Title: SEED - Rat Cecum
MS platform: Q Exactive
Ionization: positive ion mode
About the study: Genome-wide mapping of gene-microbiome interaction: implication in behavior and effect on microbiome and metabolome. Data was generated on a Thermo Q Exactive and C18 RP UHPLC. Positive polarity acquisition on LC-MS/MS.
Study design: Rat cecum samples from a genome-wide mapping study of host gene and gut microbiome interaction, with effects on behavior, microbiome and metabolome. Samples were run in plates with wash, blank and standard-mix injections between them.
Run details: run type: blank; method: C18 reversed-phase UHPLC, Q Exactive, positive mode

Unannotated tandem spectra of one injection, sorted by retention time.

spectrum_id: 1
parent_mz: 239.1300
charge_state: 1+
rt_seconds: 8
masses: [84.9598,151.0292,167.0241,169.0397,239.1294]
heights: [10,100,10,99,17]

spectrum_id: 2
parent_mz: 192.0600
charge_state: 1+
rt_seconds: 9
masses: [107.9599,149.0133,151.0291,164.9846,167.0240,169.0229,169.0396,179.0359]
heights: [8,13,79,15,21,17,100,6]

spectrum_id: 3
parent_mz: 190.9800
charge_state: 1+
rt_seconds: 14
masses: [57.9872,68.1021,105.9630,131.1661,149.0134,149.9532,149.9970,151.0291,167.0245,167.9634,168.0081,169.0398]
heights: [5,6,100,6,41,12,8,37,46,12,24,68]

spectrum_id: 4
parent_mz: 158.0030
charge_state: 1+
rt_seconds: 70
masses: [55.9351,72.9375,74.9380,76.9331,88.9689,95.0492,97.0075,98.8971,102.0916,106.9921,115.9644,117.9604,125.0026,128.9512,139.9247,146.9619]
heights: [7,12,12,6,8,6,41,6,6,44,25,11,100,8,24,5]

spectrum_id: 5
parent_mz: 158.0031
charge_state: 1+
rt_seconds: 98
masses: [55.9350,57.0341,72.9375,74.9380,76.9332,78.9974,90.9480,93.8754,97.0077,98.8976,106.9917,115.9645,117.9598,125.0025,128.9513,139.9244,146.9616]
heights: [12,7,8,12,8,7,7,5,46,7,40,37,26,100,22,28,9]

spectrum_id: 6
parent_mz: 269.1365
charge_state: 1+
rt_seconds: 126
masses: [67.0546,69.0451,69.0701,81.0700,85.0653,91.0543,93.0702,95.0857,97.0649,169.0476,269.1360]
heights: [7,7,7,7,4,4,8,9,5,6,100]

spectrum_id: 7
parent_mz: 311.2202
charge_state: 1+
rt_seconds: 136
masses: [55.0548,57.0705,67.0545,69.0450,69.0701,71.0495,71.0859,79.0544,81.0700,83.0855,85.0653,91.0541,93.0699,95.0159,95.0855,105.0700,107.0858,109.0648,109.1013,111.0441,119.0856,121.1011,123.0805,125.0955,131.0852,133.1012,135.1170,137.0958,139.1112,145.1013,163.1115,177.1271,275.2001,293.2102,293.2410,311.2195]
heights: [5,5,15,16,6,5,5,5,18,9,4,4,13,4,22,6,5,6,12,7,5,13,11,4,5,5,6,5,5,4,5,4,22,25,20,100]

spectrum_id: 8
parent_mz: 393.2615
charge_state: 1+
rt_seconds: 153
masses: [57.0704,61.9350,71.0858,81.0700,83.0856,95.0489,95.0851,101.1130,103.8877,109.1012,121.1009,123.1164,129.1158,133.1013,284.0301,304.2607,393.2601]
heights: [1,1,1,1,1,1,1,1,1,1,1,1,1,1,1,1,100]

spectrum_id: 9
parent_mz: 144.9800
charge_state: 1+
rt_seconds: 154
masses: [62.9295,103.9556,121.9662]
heights: [24,28,100]

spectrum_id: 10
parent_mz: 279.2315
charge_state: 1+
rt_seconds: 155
masses: [55.0550,57.0704,67.0546,69.0702,71.0495,71.0858,79.0544,81.0336,81.0701,83.0856,85.0649,85.1013,91.0543,93.0699,95.0491,95.0856,97.0648,97.1014,99.0441,107.0857,109.0649,109.1012,111.0810,119.0852,121.1014,123.0808,123.1168,133.1016,135.1173,137.0966,147.1177,149.1333,155.1429,161.1335,221.1903,261.2213]
heights: [11,36,42,22,17,40,17,26,80,21,15,25,17,26,75,93,16,12,25,26,66,43,11,15,25,12,18,18,16,9,12,9,25,10,100,26]

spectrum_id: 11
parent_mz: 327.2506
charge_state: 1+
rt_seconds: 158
masses: [69.0703,77.0056,95.0159,113.0260,327.2487]
heights: [3,14,71,3,100]

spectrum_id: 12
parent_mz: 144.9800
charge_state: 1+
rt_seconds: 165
masses: [62.9295,103.9556,121.9662]
heights: [20,20,100]
